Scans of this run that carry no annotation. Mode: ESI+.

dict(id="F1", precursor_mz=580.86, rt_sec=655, mz=[518.81,447.91,446.88,444.89,401.28,380.06,377.89,351.84,348.89,320.87,313.87,310.90,132.66,98.46], rel=[43,100,42,48,56,38,37,45,37,40,61,46,48,38])

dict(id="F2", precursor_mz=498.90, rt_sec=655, mz=[496.80,496.34,459.27,453.84,436.86,430.92,420.80,390.85,363.93,323.86,322.86,226.95,175.02,158.97], rel=[36,47,31,34,31,44,31,34,42,34,42,100,34,56])

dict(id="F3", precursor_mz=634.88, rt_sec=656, mz=[634.89,632.52,632.44,599.85,592.83,569.85,569.76,430.92,401.97,288.67,253.17,227.96,177.05,109.10], rel=[87,76,100,75,70,73,71,100,71,73,71,70,70,83])

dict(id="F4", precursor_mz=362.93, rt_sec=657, mz=[363.25,363.17,360.38,324.52,320.19,300.88,294.94,282.88,228.95,226.95,217.58,158.97,139.99,116.90], rel=[22,14,20,23,17,37,16,19,19,100,20,76,18,20])

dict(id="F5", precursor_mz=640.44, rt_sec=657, mz=[640.59,640.44,637.38,605.86,552.73,464.78,431.84,414.85,391.85,325.25,281.01,271.99,257.01,242.85], rel=[40,100,47,56,43,39,40,44,39,44,38,41,44,38])

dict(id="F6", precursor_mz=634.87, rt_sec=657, mz=[635.16,633.34,632.93,598.38,547.34,498.90,431.93,430.91,362.93,362.68,278.68,226.95,176.98,158.96], rel=[58,43,47,38,38,61,44,41,78,38,50,100,47,40])

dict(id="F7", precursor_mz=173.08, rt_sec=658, mz=[173.11,173.08,171.09,160.14,160.10,159.09,148.11,131.06,128.63], rel=[40,100,46,31,38,49,47,46,60])

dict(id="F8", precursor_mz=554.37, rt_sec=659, mz=[554.38,552.37,551.63,551.35,518.37,517.83,490.85,402.85,360.83,322.87,242.95,227.96,226.95,216.92], rel=[92,100,57,52,74,60,45,68,58,45,48,57,81,79])

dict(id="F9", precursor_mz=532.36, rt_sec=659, mz=[532.42,532.36,532.36,530.47,530.36,530.31,469.82,467.82,420.93,317.86,309.99,226.95,158.96,143.02], rel=[82,74,100,46,48,45,48,54,54,54,45,76,71,52])

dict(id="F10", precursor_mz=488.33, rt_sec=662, mz=[488.70,486.35,485.81,469.82,451.36,419.84,312.89,308.91,284.90,244.89,240.93,216.92,158.97,129.99], rel=[59,65,74,67,65,84,73,100,59,83,94,58,64,100])

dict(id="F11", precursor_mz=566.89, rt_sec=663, mz=[565.36,533.36,519.29,430.92,423.42,412.84,362.93,359.23,321.99,294.94,226.95,158.96,120.99,107.96], rel=[43,25,23,37,25,24,87,25,24,39,100,62,26,26])

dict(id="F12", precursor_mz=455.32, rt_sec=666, mz=[455.32,452.24,396.14,390.87,385.18,377.01,372.16,335.75,322.87,317.25,303.20,300.88,289.96,116.05], rel=[100,41,36,42,40,38,31,33,41,46,50,44,37,48])

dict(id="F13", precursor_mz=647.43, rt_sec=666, mz=[647.56,647.44,645.49,602.87,578.15,574.87,558.80,447.91,444.88,428.36,422.84,332.88,233.12,136.01], rel=[57,82,83,49,45,46,79,41,100,41,41,51,43,45])

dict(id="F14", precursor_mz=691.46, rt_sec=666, mz=[691.46,689.51,625.78,615.77,558.29,538.46,518.76,352.90,279.92,248.49,226.96,204.95,197.44,118.51], rel=[100,51,34,32,39,32,30,32,44,31,30,34,32,31])

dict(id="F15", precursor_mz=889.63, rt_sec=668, mz=[889.63,846.76,826.84,822.86,819.76,813.68,811.17,709.06,623.25,596.06,551.81,331.11,240.92,158.97], rel=[100,37,29,38,29,30,34,32,34,29,28,30,30,36])

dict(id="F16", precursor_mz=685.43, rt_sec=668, mz=[668.78,638.77,636.80,619.55,608.98,547.47,547.11,542.76,423.83,345.84,262.91,226.94,184.37,154.14], rel=[56,49,63,52,57,100,49,60,50,57,66,58,56,50])

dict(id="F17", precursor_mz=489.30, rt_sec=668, mz=[489.30,487.35,486.13,446.76,398.89,382.88,376.90,343.28,308.90,300.89,285.91,283.92,129.99,123.69], rel=[100,91,52,35,39,42,42,35,58,35,40,42,39,40])

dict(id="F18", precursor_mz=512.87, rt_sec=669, mz=[511.33,511.31,510.85,510.34,480.33,473.10,444.89,276.16,243.95,240.92,226.95,174.93,161.28,106.95], rel=[82,59,52,100,51,49,55,53,80,55,79,54,54,54])

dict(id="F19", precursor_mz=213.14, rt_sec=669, mz=[213.14,213.12,211.09,198.13,196.10,183.10,173.96,170.28,168.07], rel=[100,42,32,38,38,28,48,71,55])

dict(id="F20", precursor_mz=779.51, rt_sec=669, mz=[779.62,779.50,776.80,775.93,775.55,706.70,684.79,680.76,668.75,607.33,569.05,546.86,330.88,226.95], rel=[34,100,34,37,38,34,52,49,41,35,34,34,40,38])

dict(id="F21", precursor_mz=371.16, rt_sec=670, mz=[371.16,369.42,369.30,369.26,368.43,322.14,301.21,275.11,260.88,256.88,239.87,227.18,152.97,140.41], rel=[100,68,34,28,53,20,27,20,31,34,21,34,21,24])

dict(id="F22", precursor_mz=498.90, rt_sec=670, mz=[499.29,457.35,436.86,420.83,362.93,330.70,303.87,294.94,284.88,227.96,226.98,226.95,184.89,158.97], rel=[29,24,21,23,43,21,22,22,24,22,22,100,21,54])

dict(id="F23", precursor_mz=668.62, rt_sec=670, mz=[668.62,664.69,642.83,611.44,573.31,464.88,447.90,430.92,415.85,311.29,302.87,283.26,265.96,226.95], rel=[100,42,54,50,45,43,49,42,45,59,45,67,42,43])

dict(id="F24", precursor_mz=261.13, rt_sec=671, mz=[261.28,261.13,259.10,248.12,247.13,213.43,201.34,193.00,161.21,160.94,108.81], rel=[7,100,24,25,31,22,11,27,13,20,29])

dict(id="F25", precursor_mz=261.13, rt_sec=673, mz=[261.13,259.11,248.61,243.90,229.38,223.04,196.78,192.68,133.98], rel=[100,13,4,20,17,16,2,10,12])

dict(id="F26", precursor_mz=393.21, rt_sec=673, mz=[392.91,391.52,391.32,322.25,297.09,295.22,276.17,265.98,255.94,226.96,158.96,149.03,134.10,133.09], rel=[17,28,30,20,18,19,20,22,18,41,58,22,100,21])

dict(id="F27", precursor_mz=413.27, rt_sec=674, mz=[413.32,413.26,411.35,373.27,371.17,347.92,343.13,340.87,322.87,300.89,283.02,224.90,173.11,129.99], rel=[85,100,47,41,77,40,40,40,39,57,39,35,36,45])

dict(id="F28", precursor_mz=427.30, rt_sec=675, mz=[427.30,425.31,425.30,385.20,365.87,360.84,358.15,311.30,226.95,223.91,171.04,158.96,149.06,124.81], rel=[40,45,54,36,36,34,37,32,100,41,32,42,36,44])

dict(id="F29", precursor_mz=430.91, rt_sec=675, mz=[431.19,429.27,429.17,428.23,390.31,371.16,365.02,300.89,226.95,158.96,156.93,120.77,119.68,99.75], rel=[23,18,15,27,15,15,15,16,100,15,15,23,16,18])

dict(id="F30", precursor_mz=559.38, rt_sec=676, mz=[559.44,559.38,559.14,557.44,514.94,494.12,460.08,421.81,382.87,330.90,312.89,277.17,255.94,226.95], rel=[37,100,40,36,42,36,35,34,35,36,38,35,39,39])

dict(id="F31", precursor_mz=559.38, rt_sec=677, mz=[559.39,557.43,556.85,497.87,468.84,444.88,427.28,425.12,376.89,286.00,252.88,242.92,158.97,136.01], rel=[100,25,20,24,21,37,20,23,36,20,20,20,38,21])

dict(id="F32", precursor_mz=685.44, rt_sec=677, mz=[685.43,683.65,683.43,651.90,608.26,606.25,570.95,564.47,551.25,531.39,505.80,294.19,214.16,139.94], rel=[53,77,100,59,56,46,53,49,46,59,62,60,66,45])

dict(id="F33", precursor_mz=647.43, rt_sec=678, mz=[647.43,645.50,644.57,610.77,589.51,552.28,540.82,538.80,513.02,498.90,467.86,449.86,380.91,272.68], rel=[100,69,41,41,41,47,51,54,47,42,42,42,47,42])

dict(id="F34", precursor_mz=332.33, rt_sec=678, mz=[332.33,332.22,330.15,290.06,285.81,265.96,240.26,204.92,195.60,164.84,158.99,148.00,135.98,129.99], rel=[100,22,20,20,29,19,20,28,29,22,29,24,19,25])

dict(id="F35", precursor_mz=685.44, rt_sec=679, mz=[685.45,682.58,682.44,625.79,619.54,592.84,581.89,571.11,500.83,415.76,408.76,357.15,226.95,194.08], rel=[56,39,48,57,99,36,41,36,36,40,37,37,100,40])

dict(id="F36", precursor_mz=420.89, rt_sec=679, mz=[419.28,308.90,281.94,280.92,265.95,240.92,226.95,218.92,216.92,215.37,184.89,167.99,146.98,129.99], rel=[47,88,44,37,34,41,61,34,100,36,47,34,33,66])

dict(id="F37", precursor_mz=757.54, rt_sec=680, mz=[757.54,755.57,738.82,641.85,498.87,453.80,440.77,435.55,389.87,352.91,321.54,265.96,215.14,142.67], rel=[100,20,16,20,15,16,15,20,17,18,23,17,15,21])

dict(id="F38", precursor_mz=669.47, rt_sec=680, mz=[669.62,669.47,667.47,667.00,626.80,604.74,401.94,311.31,311.28,308.91,283.26,226.95,135.00,128.95], rel=[26,100,20,25,17,18,16,15,18,16,16,27,16,15])

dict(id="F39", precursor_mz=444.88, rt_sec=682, mz=[445.27,443.35,443.30,443.24,330.87,262.90,243.94,242.93,240.91,238.17,226.95,222.92,175.95,159.04], rel=[100,43,48,38,34,32,92,35,32,34,36,36,32,34])

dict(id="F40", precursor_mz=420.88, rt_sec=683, mz=[421.21,419.31,419.27,376.89,355.16,342.84,330.93,311.12,308.92,226.95,222.91,216.92,107.97,97.37], rel=[38,100,48,37,38,32,35,32,32,38,75,32,34,35])

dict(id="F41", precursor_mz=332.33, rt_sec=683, mz=[332.33,332.22,332.19,256.81,242.27,236.87,183.16,147.55,137.28,129.99], rel=[100,10,9,22,17,19,29,21,13,16])

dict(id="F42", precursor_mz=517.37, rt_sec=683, mz=[517.38,515.40,515.35,469.35,453.16,447.90,385.18,313.98,312.88,243.94,226.95,198.99,189.04,152.74], rel=[57,67,48,45,31,47,33,37,39,66,100,35,49,40])

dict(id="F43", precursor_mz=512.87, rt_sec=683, mz=[510.86,510.35,489.79,452.85,443.17,420.85,380.83,380.46,364.83,330.85,291.13,243.96,226.96,158.97], rel=[48,100,56,46,66,61,43,49,42,56,41,41,46,92])

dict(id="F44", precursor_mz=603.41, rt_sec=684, mz=[603.50,603.45,603.41,601.47,571.36,466.21,458.88,396.90,344.51,334.85,265.96,255.25,158.96,135.38], rel=[42,47,100,50,39,48,38,35,39,43,96,37,41,54])

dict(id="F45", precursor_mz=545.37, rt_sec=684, mz=[545.40,545.36,542.61,512.83,510.34,506.22,473.79,435.93,384.82,382.16,366.87,364.82,332.19,175.96], rel=[67,100,40,39,61,29,33,33,31,30,46,36,31,36])

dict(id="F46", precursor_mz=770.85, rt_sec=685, mz=[682.28,672.77,641.94,634.91,634.88,566.89,533.82,532.90,514.76,506.78,498.91,430.92,226.96,203.17], rel=[45,43,43,49,100,49,49,50,41,52,41,43,45,60])

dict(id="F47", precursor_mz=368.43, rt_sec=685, mz=[368.49,368.43,368.34,366.29,366.14,301.91,298.89,251.13,247.76,224.92,222.91,175.95,158.51,135.01], rel=[12,100,17,15,20,18,16,23,17,4,15,16,25,20])

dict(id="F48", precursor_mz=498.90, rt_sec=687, mz=[497.32,467.29,459.37,455.12,430.91,391.84,390.86,362.92,300.88,270.92,265.96,226.95,158.96,119.54], rel=[15,15,18,18,37,15,20,16,16,16,31,100,30,15])

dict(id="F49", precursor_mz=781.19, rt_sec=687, mz=[781.56,781.52,781.18,779.59,779.50,778.56,777.56,716.70,711.76,669.42,547.79,441.30,273.51,226.95], rel=[53,31,59,40,100,48,57,35,35,30,30,30,34,40])

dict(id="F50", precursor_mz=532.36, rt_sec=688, mz=[532.37,529.37,488.80,471.80,466.85,465.22,415.90,393.14,361.68,351.88,341.37,302.88,226.95,122.35], rel=[53,100,46,49,52,42,45,45,45,47,45,42,68,44])

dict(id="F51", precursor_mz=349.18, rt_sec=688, mz=[349.28,349.18,347.29,347.00,314.89,311.18,300.89,291.15,274.12,226.96,216.92,191.91,174.09,162.41], rel=[27,100,28,31,28,32,25,30,36,25,35,23,24,33])

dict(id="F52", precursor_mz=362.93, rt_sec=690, mz=[363.14,361.14,360.24,360.20,347.23,316.17,275.13,228.96,226.95,162.33,158.96,151.57,148.99,140.88], rel=[19,19,35,20,25,15,32,23,69,21,100,44,34,26])

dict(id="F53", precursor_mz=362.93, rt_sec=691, mz=[363.24,363.20,361.28,361.15,360.36,346.21,320.84,300.89,251.87,228.96,227.95,226.95,158.97,136.65], rel=[29,20,24,29,29,23,22,22,18,34,20,80,100,30])

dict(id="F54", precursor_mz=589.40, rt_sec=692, mz=[589.46,589.39,587.41,527.85,526.86,497.86,484.80,473.83,459.84,437.20,312.87,226.95,223.00,216.93], rel=[38,100,60,37,43,34,43,34,41,39,32,37,38,43])

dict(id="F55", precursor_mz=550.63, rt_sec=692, mz=[550.62,548.61,548.33,548.28,518.34,392.84,378.27,366.86,345.99,333.94,313.18,282.95,265.96,243.94], rel=[100,23,22,21,21,24,21,20,20,23,25,21,23,21])

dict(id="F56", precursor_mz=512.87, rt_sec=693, mz=[511.31,471.10,466.83,422.48,311.94,309.88,306.89,284.85,247.73,243.94,227.87,226.95,158.96,121.10], rel=[60,52,64,52,51,60,58,51,56,55,73,100,51,68])

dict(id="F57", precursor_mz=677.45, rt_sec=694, mz=[677.48,677.45,675.46,673.57,642.44,613.85,588.73,566.83,535.47,346.80,334.94,285.86,265.96,129.99], rel=[68,84,100,65,61,62,71,72,61,71,64,85,71,75])

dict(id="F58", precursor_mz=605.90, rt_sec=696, mz=[603.42,576.39,527.72,509.27,401.94,361.31,355.06,351.53,331.87,325.32,226.95,197.98,159.97,158.96], rel=[100,42,39,41,39,45,46,43,38,39,40,43,45,91])

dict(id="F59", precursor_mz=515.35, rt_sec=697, mz=[515.36,512.83,426.29,422.83,418.86,398.84,360.85,275.17,243.94,240.92,226.96,188.10,184.89,142.87], rel=[100,26,25,27,28,26,24,25,38,39,55,26,26,27])

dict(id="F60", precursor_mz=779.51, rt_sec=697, mz=[779.58,779.52,777.56,725.72,701.77,619.31,543.45,511.20,480.82,405.78,277.17,232.89,226.95,178.71], rel=[38,100,47,38,32,32,33,33,31,34,37,31,45,31])

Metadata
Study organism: Montastraea annularis
Acquired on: maXis
Study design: Microbial isolates associated with the coral Montastraea annularis were profiled by mass spectrometry for molecular networking. The runs include isolate extracts, a media blank and a solvent blank.
This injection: method: maXis
Project: M annularis microbial community isolates
